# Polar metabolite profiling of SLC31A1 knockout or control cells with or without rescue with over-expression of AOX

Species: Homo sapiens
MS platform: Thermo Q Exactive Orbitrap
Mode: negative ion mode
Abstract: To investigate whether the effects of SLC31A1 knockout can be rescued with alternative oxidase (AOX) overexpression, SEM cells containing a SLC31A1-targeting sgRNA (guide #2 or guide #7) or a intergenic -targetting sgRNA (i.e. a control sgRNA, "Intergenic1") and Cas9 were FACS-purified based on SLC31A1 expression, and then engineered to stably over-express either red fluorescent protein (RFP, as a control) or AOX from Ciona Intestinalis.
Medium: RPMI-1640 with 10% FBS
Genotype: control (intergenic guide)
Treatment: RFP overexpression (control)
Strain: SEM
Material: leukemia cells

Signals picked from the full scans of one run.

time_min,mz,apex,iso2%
1.50,145.014,3.8e5,-
1.50,786.536,3.6e5,-
1.50,748.534,3.5e5,-
1.50,861.557,3.1e5,-
1.50,810.534,2.9e5,-
1.50,838.567,2.7e5,-
1.50,911.571,1.5e5,-
1.50,98.398,1.3e5,-
1.50,813.554,1.1e5,-
1.50,298.943,9.8e4,-
1.50,859.541,8.5e4,-
1.50,945.363,8.4e4,-
1.50,282.280,8.3e4,-
1.50,392.762,7.6e4,-
1.52,788.551,1.3e6,20
1.52,760.520,3.5e5,-
1.52,312.291,3.2e5,-
1.52,857.526,2.4e5,-
1.52,863.572,2.3e5,-
1.52,393.770,1.5e5,-
1.52,434.310,1.3e5,-
1.52,913.587,1.2e5,-
1.52,122.991,1.1e5,-
1.54,269.249,2.2e5,-
1.55,265.029,1.2e6,-
1.55,275.980,7.1e5,-
1.55,260.993,7.0e5,-
1.55,722.518,5.4e5,17
1.55,281.249,4.9e5,-
1.55,764.530,4.5e5,-
1.55,750.551,4.3e5,-
1.55,284.260,3.7e5,-
1.55,365.991,3.1e5,-
1.55,742.543,2.9e5,-
1.55,94.753,2.2e5,-
1.55,423.227,2.1e5,-
1.55,337.013,1.7e5,-
1.55,309.985,1.7e5,-
1.55,749.538,1.6e5,-
1.55,378.804,1.6e5,-
1.55,422.758,1.5e5,-
1.55,839.571,1.3e5,-
1.55,154.984,1.3e5,-
1.55,225.010,1.2e5,-
1.55,154.963,1.1e5,-
1.55,298.157,1.1e5,-
1.55,746.516,1.1e5,-
1.55,288.016,9.9e4,-
1.55,344.980,9.7e4,-
1.55,373.992,9.0e4,-
1.55,94.996,8.4e4,-
1.55,303.016,8.3e4,-
1.55,119.035,8.0e4,-
1.57,248.080,2.6e5,-
1.57,426.993,2.4e5,-
1.57,382.999,2.4e5,-
1.57,366.983,2.1e5,-
1.57,229.987,1.3e5,-
1.57,363.979,1.3e5,-
1.57,289.024,1.2e5,-
1.57,316.012,1.2e5,-
1.57,289.980,9.7e4,-
1.57,328.287,8.4e4,-
1.57,327.163,8.1e4,-
1.57,766.547,8.6e5,19
1.57,276.988,8.6e5,12
1.57,180.013,7.7e5,-
1.57,224.003,4.8e5,-
1.57,447.136,4.6e5,-
1.57,420.034,4.4e5,-
1.57,391.025,4.2e5,-
1.57,305.019,3.3e5,-
1.57,168.966,2.9e5,-
1.57,185.969,2.7e5,-
1.57,154.997,2.4e5,-
1.57,257.990,2.2e5,-
1.57,105.751,2.1e5,-
1.57,290.991,2.1e5,-
1.57,422.767,2.1e5,-
1.57,388.062,1.8e5,-
1.57,894.592,1.8e5,-
1.57,108.003,1.8e5,-
1.57,738.512,1.7e5,-
1.57,815.033,1.6e5,-
1.57,892.577,1.6e5,-
1.57,334.001,1.6e5,-
1.57,774.546,1.5e5,-
1.57,135.986,1.5e5,-
1.57,179.018,1.5e5,-
1.57,277.976,1.2e5,-
1.57,341.061,1.2e5,-
1.57,716.528,1.1e5,-
1.57,536.504,1.0e5,-
1.57,182.028,1.0e5,-
1.57,303.233,8.5e4,-
1.57,106.996,7.7e4,-
1.57,297.244,7.2e4,-
1.59,408.981,8.7e5,-
1.59,259.984,3.3e5,-
1.59,239.129,1.1e5,-
1.59,253.217,1.0e5,-
1.60,846.595,1.2e6,-
1.60,868.578,5.2e5,-
1.60,212.003,4.6e5,-
1.60,798.255,3.6e5,-
1.60,227.202,3.6e5,-
1.60,244.009,2.7e5,-
1.60,866.562,2.1e5,-
1.60,318.999,2.0e5,-
1.60,896.608,2.0e5,-
1.60,241.218,1.9e5,-
1.60,379.201,1.7e5,-
1.60,851.007,1.5e5,-
1.60,854.599,1.5e5,-
1.60,351.005,1.5e5,-
1.60,150.015,1.4e5,-
1.60,353.975,1.4e5,-
1.60,426.988,1.3e5,-
1.60,776.561,1.3e5,-
1.60,233.155,1.2e5,-
1.60,816.543,1.2e5,-
1.60,294.983,1.1e5,-
1.60,828.580,1.1e5,-
1.60,230.995,1.1e5,-
1.60,261.981,9.5e4,-
1.60,714.512,9.2e4,-
1.60,856.614,8.8e4,-
1.60,380.978,8.6e4,-
1.60,249.150,7.8e4,-
1.60,394.977,7.1e4,-
1.62,336.328,2.2e5,-
1.62,350.015,1.8e5,-
1.62,309.171,9.1e5,-
1.62,818.561,7.6e5,-
1.62,842.563,5.2e5,-
1.62,870.593,5.1e5,-
1.62,793.549,4.6e5,-
1.62,844.578,3.2e5,-
1.62,274.003,2.3e5,-
1.62,410.979,2.1e5,-
1.62,698.563,1.4e5,-
1.62,239.060,1.3e5,-
1.62,379.213,9.0e4,-
1.62,209.086,8.8e4,-
1.62,421.038,8.6e4,-
1.62,699.502,8.3e4,-
1.62,673.487,8.2e4,-
1.62,832.575,8.2e4,-
1.62,423.240,7.9e4,-
1.62,257.239,7.6e4,-
1.62,248.582,7.2e4,-
1.64,393.022,1.8e5,-
1.65,193.091,1.0e6,-
1.65,778.566,1.8e5,-
1.65,223.029,1.0e5,-
1.65,271.228,9.8e4,-
1.65,213.186,9.6e4,-
1.65,145.051,9.0e4,-
1.65,211.134,8.0e4,-
1.67,185.155,1.6e5,-
1.67,210.041,1.5e5,-
1.67,269.140,1.4e5,-
1.67,806.562,1.1e5,-
1.67,423.227,1.1e5,-
1.67,71.014,9.0e4,-
1.69,258.008,2.0e5,-
1.69,528.273,1.9e5,-
1.70,792.545,1.0e6,-
1.70,821.580,7.8e5,-
1.70,763.567,5.8e5,-
1.70,794.556,2.3e5,-
1.70,205.160,1.6e5,-
1.70,860.616,1.6e5,-
1.70,845.582,1.4e5,-
1.70,153.992,1.0e5,-
1.70,761.552,8.9e4,-
1.70,209.155,7.2e4,-
1.72,143.072,9.5e4,-
1.74,480.310,7.4e4,-
1.75,498.289,1.4e5,-
1.75,180.990,1.0e5,-
1.75,861.620,7.1e4,-
1.77,764.570,2.6e5,-
1.77,334.096,1.6e5,-
1.77,130.993,7.1e4,-
1.80,192.049,1.1e6,-
1.80,423.021,1.8e5,-
1.80,212.012,8.4e4,-
1.80,251.483,7.7e4,-
1.81,333.092,8.0e5,-
1.81,289.102,2.3e5,-
1.81,584.359,1.8e5,-
1.81,556.328,9.9e4,-
1.81,239.140,7.5e4,-
1.82,806.597,1.2e5,-
1.82,226.030,9.7e4,-
1.82,179.056,7.4e4,-
1.84,849.613,2.6e5,-
1.87,336.013,7.8e4,-
1.87,112.999,7.7e4,-
